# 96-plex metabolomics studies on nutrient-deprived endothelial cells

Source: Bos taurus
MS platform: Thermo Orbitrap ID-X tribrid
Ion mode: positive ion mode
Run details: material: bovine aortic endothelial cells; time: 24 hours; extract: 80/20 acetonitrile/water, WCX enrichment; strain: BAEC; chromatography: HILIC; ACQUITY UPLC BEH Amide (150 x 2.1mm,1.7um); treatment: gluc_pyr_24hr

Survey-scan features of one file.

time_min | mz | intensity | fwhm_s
7.56 | 217.240 | 3.2e5 | 23
7.57 | 239.241 | 2.8e5 | 8
7.57 | 245.267 | 2.7e5 | 5
7.57 | 240.302 | 1.2e5 | 5
7.57 | 249.241 | 2.2e5 | 9
7.58 | 217.151 | 7.4e5 | 8
7.60 | 240.249 | 4.9e5 | 5
7.60 | 236.279 | 1.5e5 | 8
7.60 | 239.251 | 1.3e5 | 25
7.60 | 242.240 | 1.1e5 | 6
7.60 | 250.302 | 8.5e5 | 6
7.60 | 249.295 | 2.3e5 | 5
7.60 | 242.243 | 2.0e5 | 9
7.61 | 214.256 | 1.5e5 | 8
7.63 | 241.258 | 4.1e5 | 14
7.63 | 243.265 | 3.8e5 | 16
7.63 | 243.268 | 2.9e5 | 11
7.63 | 239.230 | 2.9e5 | 14
7.63 | 243.274 | 2.8e5 | 19
7.63 | 238.227 | 2.4e5 | 16
7.63 | 240.236 | 1.9e5 | 11
7.63 | 238.289 | 1.3e5 | 16
7.63 | 238.239 | 1.3e5 | 16
7.63 | 241.252 | 3.2e5 | 17
7.63 | 243.283 | 3.2e5 | 5
7.63 | 247.289 | 3.0e5 | 8
7.63 | 246.283 | 1.9e5 | 6
7.63 | 210.244 | 4.3e5 | 13
7.63 | 213.251 | 2.3e5 | 8
7.65 | 242.261 | 7.9e5 | 9
7.65 | 243.294 | 7.0e5 | 5
7.65 | 240.248 | 5.2e5 | 19
7.65 | 245.267 | 4.2e5 | 9
7.65 | 239.243 | 3.9e5 | 13
7.65 | 240.246 | 3.4e5 | 5
7.65 | 238.224 | 3.1e5 | 14
7.65 | 239.245 | 3.0e5 | 9
7.65 | 242.249 | 1.8e5 | 9
7.65 | 242.267 | 1.6e5 | 33
7.65 | 242.228 | 1.1e5 | 14
